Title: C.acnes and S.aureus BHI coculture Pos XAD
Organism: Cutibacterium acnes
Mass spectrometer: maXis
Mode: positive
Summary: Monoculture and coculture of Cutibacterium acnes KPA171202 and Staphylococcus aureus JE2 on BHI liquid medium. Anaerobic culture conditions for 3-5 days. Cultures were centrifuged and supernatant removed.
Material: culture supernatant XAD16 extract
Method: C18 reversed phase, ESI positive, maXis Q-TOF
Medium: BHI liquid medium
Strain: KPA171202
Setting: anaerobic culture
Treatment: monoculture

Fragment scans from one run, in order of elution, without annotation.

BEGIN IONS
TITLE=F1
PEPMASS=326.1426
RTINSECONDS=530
151.0507 74
151.0917 67
155.0182 125
156.9986 62
167.0599 318
168.0610 59
169.0572 71
171.0133 916
172.0152 74
179.0806 186
185.0699 999
186.0698 144
197.0948 78
213.0661 558
214.0659 113
221.1034 144
237.0967 172
244.1230 98
250.1992 66
280.1420 498
281.1504 94
303.1739 68
END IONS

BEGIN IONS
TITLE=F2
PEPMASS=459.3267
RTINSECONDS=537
109.0751 64
111.1167 58
132.1002 72
142.0663 81
155.0798 81
170.0598 88
172.0782 136
172.1104 81
176.0586 70
184.0743 78
197.1667 111
212.1091 78
231.0615 69
242.1463 71
255.1476 128
255.1729 94
270.2586 65
279.1781 65
301.1541 123
341.1238 69
384.1184 62
459.3280 999
END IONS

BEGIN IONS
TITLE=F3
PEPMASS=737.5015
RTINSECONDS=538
142.9595 21
177.1102 22
199.1790 20
229.1552 69
244.1282 24
284.0035 19
301.0797 29
303.1347 22
329.1021 18
348.1166 18
360.1738 22
369.1753 32
378.1626 19
388.0911 18
425.2145 28
437.1953 19
442.1405 20
470.1718 20
489.2850 27
531.1520 20
734.4021 26
737.5010 999
END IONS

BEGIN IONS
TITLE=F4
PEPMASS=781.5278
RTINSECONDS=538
146.0240 27
169.1356 25
197.1393 51
203.1062 28
210.1652 26
211.1386 59
213.1311 28
217.1377 27
229.1130 26
229.1530 65
244.1337 65
254.1025 27
254.1341 28
320.1212 26
326.0984 25
418.1820 29
469.0513 30
476.1163 26
681.3381 42
778.3434 39
779.3247 29
781.5268 999
END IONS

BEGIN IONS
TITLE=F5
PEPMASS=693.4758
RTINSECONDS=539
120.0818 16
133.0572 17
133.0831 13
140.0720 18
140.0965 12
173.0727 11
185.0718 14
229.1506 15
244.1234 20
245.1262 25
252.1317 13
259.1679 11
264.1056 12
272.1109 13
279.1386 11
284.0927 14
326.1841 11
343.1623 12
392.1334 13
416.1551 13
593.2080 11
693.4766 999
END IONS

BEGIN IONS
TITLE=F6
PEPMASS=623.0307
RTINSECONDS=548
269.9355 56
287.9451 40
289.9409 50
321.2379 39
329.9620 49
331.9498 96
351.9596 83
352.9412 40
353.9550 45
393.9709 193
413.9803 142
415.9718 153
455.9847 208
457.9861 55
475.9950 207
477.9898 475
478.9888 40
540.0065 932
541.0096 138
558.0188 337
559.0229 45
623.0323 999
END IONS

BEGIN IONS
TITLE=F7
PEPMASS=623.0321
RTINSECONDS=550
125.9911 46
289.9403 59
290.9336 37
331.9516 131
333.9498 36
351.9584 52
353.9535 57
371.9665 35
373.9683 36
391.9772 39
393.9701 250
395.9629 40
413.9723 83
415.9733 103
455.9886 148
457.9823 83
475.9910 129
477.9873 355
540.0067 971
541.0110 106
558.0162 254
623.0299 999
END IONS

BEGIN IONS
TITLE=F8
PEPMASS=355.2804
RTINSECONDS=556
101.0424 73
109.0985 52
111.0985 32
113.0384 47
115.0585 43
119.0535 166
124.0677 33
127.0579 40
133.0672 90
137.0605 42
140.1475 54
149.0635 57
151.0759 57
199.1151 32
213.1631 61
227.0841 40
244.1339 35
293.0750 32
308.1350 33
315.2686 106
353.2657 51
355.2809 999
END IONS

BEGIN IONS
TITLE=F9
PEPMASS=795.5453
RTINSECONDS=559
116.0722 22
120.0860 19
133.0840 26
136.0631 24
183.1484 34
211.1438 22
215.1387 15
263.1348 15
269.0974 15
279.0512 15
318.1416 20
326.2047 20
328.1964 17
437.1918 44
438.1814 16
439.1565 21
517.1830 26
611.1904 18
680.2854 17
757.5181 15
793.5316 15
795.5453 999
END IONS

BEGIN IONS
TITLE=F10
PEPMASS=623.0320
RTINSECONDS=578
274.9279 44
287.9481 43
289.9436 60
331.9540 144
333.9467 73
351.9582 90
353.9534 61
393.9695 259
395.9655 44
413.9769 216
415.9719 159
455.9889 160
457.9858 47
475.9946 241
477.9878 441
540.0063 999
541.0081 136
558.0143 321
559.0219 49
619.4393 80
620.4381 111
623.0325 925
END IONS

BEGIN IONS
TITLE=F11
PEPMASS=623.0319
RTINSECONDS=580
287.9445 49
289.9404 49
290.9260 56
309.9489 49
331.9541 125
351.9578 85
353.9558 47
393.9730 195
395.9626 46
413.9760 158
415.9721 176
455.9882 181
475.9961 263
477.9899 385
478.9841 48
540.0068 978
541.0089 97
558.0184 378
559.0239 61
619.4409 57
620.4376 69
623.0316 999
END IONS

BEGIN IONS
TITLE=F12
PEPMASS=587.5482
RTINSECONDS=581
120.0832 23
122.0897 21
126.0536 21
132.9888 24
147.0791 25
156.0233 29
163.1438 21
176.0614 32
184.0736 28
185.0891 30
211.1279 21
229.1528 25
231.1109 34
244.1293 26
301.0779 24
311.2566 25
311.2889 32
314.1785 24
341.1810 32
475.1268 30
558.0255 27
587.5467 999
END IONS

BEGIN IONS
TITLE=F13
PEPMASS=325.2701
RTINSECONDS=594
105.0723 38
129.0725 34
132.0158 34
143.0797 35
149.0245 67
163.0280 33
172.1048 36
181.0808 35
185.0696 152
186.0917 57
193.0837 49
200.1072 44
203.0959 33
218.1214 37
222.1091 55
227.1064 41
249.1546 38
251.1374 57
278.1533 62
280.1510 35
325.2706 999
END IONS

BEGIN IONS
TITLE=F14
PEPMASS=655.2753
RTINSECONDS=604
124.0888 56
204.1006 63
229.1538 77
244.1258 210
291.1293 56
310.0637 56
310.1920 93
356.1229 70
370.1409 82
439.1531 60
453.1812 232
454.1780 107
483.2319 183
522.2396 68
542.2236 58
566.1424 58
566.2617 783
567.2608 283
568.2565 97
610.2975 188
611.2968 75
655.2696 999
END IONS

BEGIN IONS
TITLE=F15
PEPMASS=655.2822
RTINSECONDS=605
116.0533 65
147.0762 77
181.0730 62
183.1492 58
215.1392 69
220.0366 56
229.1506 55
244.1325 244
245.1348 122
268.0956 55
290.1306 58
356.1312 56
385.2113 58
453.1754 270
454.1790 72
483.2217 201
566.2589 589
567.2605 165
568.2526 63
610.2806 200
653.2344 56
655.2744 999
END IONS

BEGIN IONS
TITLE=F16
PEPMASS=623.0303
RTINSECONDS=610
287.9462 34
289.9370 59
290.9319 38
291.9348 53
331.9515 112
351.9559 64
353.9507 38
373.9659 73
391.9745 50
393.9673 201
395.9662 32
413.9760 94
415.9697 121
455.9877 156
457.9804 60
475.9925 184
477.9870 395
540.0063 932
541.0042 133
558.0152 307
623.0319 999
END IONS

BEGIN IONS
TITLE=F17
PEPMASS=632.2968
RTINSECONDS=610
104.0591 61
120.0844 59
164.9932 61
167.0816 73
183.1536 87
184.0728 77
201.0834 81
201.1250 170
211.1084 71
223.0640 73
229.0831 121
229.1556 999
230.1560 150
245.1120 101
255.0966 115
273.1057 109
285.0090 75
299.0565 62
301.0643 88
304.0726 65
356.0851 83
629.5624 90
END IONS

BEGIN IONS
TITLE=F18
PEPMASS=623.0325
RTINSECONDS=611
229.1500 40
289.9402 68
291.9395 49
329.9536 61
331.9521 128
351.9583 97
353.9505 53
373.9619 39
391.9759 46
393.9693 234
413.9764 151
415.9721 147
416.9682 48
455.9875 213
457.9841 62
475.9923 201
477.9869 340
478.9891 46
540.0046 999
541.0112 115
558.0184 296
623.0313 842
END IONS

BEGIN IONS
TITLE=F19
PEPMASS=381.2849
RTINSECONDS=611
112.0747 91
124.0248 55
126.0894 115
152.0360 62
179.0581 59
180.1013 95
225.1630 86
234.1124 412
236.1239 118
251.2293 59
263.1687 80
279.1682 90
280.1776 69
291.1343 69
291.1700 476
293.1842 70
295.1938 91
322.2181 65
336.2254 402
337.2338 147
379.2591 68
381.2870 999
END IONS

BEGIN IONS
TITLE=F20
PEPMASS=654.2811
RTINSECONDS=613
197.1343 102
213.0357 99
229.1544 88
230.1198 86
244.1282 276
245.1302 116
310.1182 102
338.1086 118
441.2441 93
453.1742 511
454.1727 150
455.1681 116
483.2180 528
522.2426 107
539.4051 91
566.2613 999
567.2682 363
568.2659 239
610.2850 232
611.2892 128
612.2913 121
654.2725 238
END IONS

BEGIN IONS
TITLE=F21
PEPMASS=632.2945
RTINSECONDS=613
104.0561 50
185.0524 48
201.0865 48
201.1212 70
211.0693 112
211.1067 200
225.0504 43
227.1008 50
229.1197 128
229.1519 999
230.1552 124
237.0558 47
244.1379 45
255.0943 43
273.1124 64
310.0830 44
348.1545 50
355.0721 46
360.1202 53
360.1921 63
372.1105 44
487.2485 54
END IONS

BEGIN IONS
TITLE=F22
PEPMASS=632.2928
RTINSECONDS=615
116.0828 42
201.0802 90
201.1228 77
211.1090 161
225.0342 44
226.0372 52
229.0829 96
229.1221 93
229.1538 999
230.1419 48
230.1653 52
245.1086 58
251.1242 39
255.1017 147
255.1599 40
257.1032 43
259.1106 47
266.1230 41
355.0721 58
360.1858 58
458.1970 51
629.2587 54
END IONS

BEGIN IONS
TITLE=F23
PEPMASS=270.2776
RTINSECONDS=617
111.0451 62
112.0790 98
116.1017 71
122.0233 72
132.9535 61
138.0893 78
140.1075 86
150.0895 74
167.1165 139
168.0997 187
169.0974 100
196.0936 79
206.1173 64
207.1476 105
224.1278 226
225.1243 106
225.1568 632
226.1046 91
226.1440 218
230.1403 62
235.1078 89
270.2764 999
END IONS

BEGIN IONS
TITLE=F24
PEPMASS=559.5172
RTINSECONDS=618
101.0696 30
169.0553 30
184.0727 32
186.9667 24
200.1369 30
209.1289 31
228.0213 26
231.1050 29
263.1361 51
286.1311 34
287.1581 27
335.0887 25
341.0952 25
370.1281 28
405.1181 25
447.2553 37
455.2153 26
501.1457 31
517.2589 30
518.2892 26
557.3913 55
559.5162 999
END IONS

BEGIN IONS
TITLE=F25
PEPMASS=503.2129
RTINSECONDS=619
130.0641 191
183.0918 319
184.0747 364
185.0755 62
199.1028 129
209.0581 80
210.0520 79
229.0957 999
230.0973 152
237.0458 66
240.0673 73
245.0929 68
285.9768 79
313.0901 61
335.0573 74
359.0990 87
415.1829 76
461.2650 171
485.3051 89
501.2864 74
501.3326 155
501.3735 155
END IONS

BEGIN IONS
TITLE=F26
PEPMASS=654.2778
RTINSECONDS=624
99.0821 72
109.0846 67
134.9291 59
154.0784 62
166.0883 58
187.1080 72
213.1597 62
229.1567 76
244.1305 263
291.1134 93
356.1171 91
392.1723 67
409.1527 59
453.1765 536
454.1818 124
483.2136 153
566.2606 999
567.2638 379
568.2635 160
610.2878 349
611.2825 138
612.2865 97
END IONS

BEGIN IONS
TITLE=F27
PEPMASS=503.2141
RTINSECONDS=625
130.0695 59
138.0836 56
170.0591 91
183.0885 183
184.0762 525
185.0469 52
185.0757 199
188.0727 102
199.1087 53
209.0518 125
229.0961 999
230.1061 120
231.1079 91
237.0474 63
255.1402 52
257.0932 110
283.1673 54
293.1228 72
309.2977 89
329.1505 61
339.0962 57
501.3676 119
END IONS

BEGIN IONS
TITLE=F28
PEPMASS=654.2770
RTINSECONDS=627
169.1316 80
236.1320 65
244.1306 120
285.0912 102
299.3083 73
310.1408 60
382.1651 59
440.2073 68
453.1763 447
454.1943 66
483.2188 439
484.2292 72
491.1403 60
522.2553 62
527.1293 63
566.2601 999
567.2615 303
568.2667 71
610.2878 271
611.2908 125
612.2892 76
654.2850 150
END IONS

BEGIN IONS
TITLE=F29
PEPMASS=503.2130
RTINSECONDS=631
130.0592 72
144.0739 94
148.0577 75
156.0806 71
174.0133 65
183.0892 121
184.0738 559
185.0739 107
188.0696 80
199.0830 76
211.0874 90
229.0976 999
230.1048 115
296.0327 87
312.1537 67
328.1613 81
386.1453 69
441.8507 66
459.0237 55
461.2789 111
485.3084 84
501.3739 108
END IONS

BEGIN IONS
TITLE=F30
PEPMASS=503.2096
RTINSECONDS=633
120.0795 63
130.0666 78
130.1030 74
147.0726 63
156.0804 109
183.0940 248
184.0752 737
185.0933 68
188.0714 177
194.0984 66
199.1043 80
229.0973 999
230.0992 140
231.1017 67
247.1225 76
257.0898 145
270.0829 74
282.1576 69
460.3500 66
485.3078 90
500.2669 72
501.2478 92
END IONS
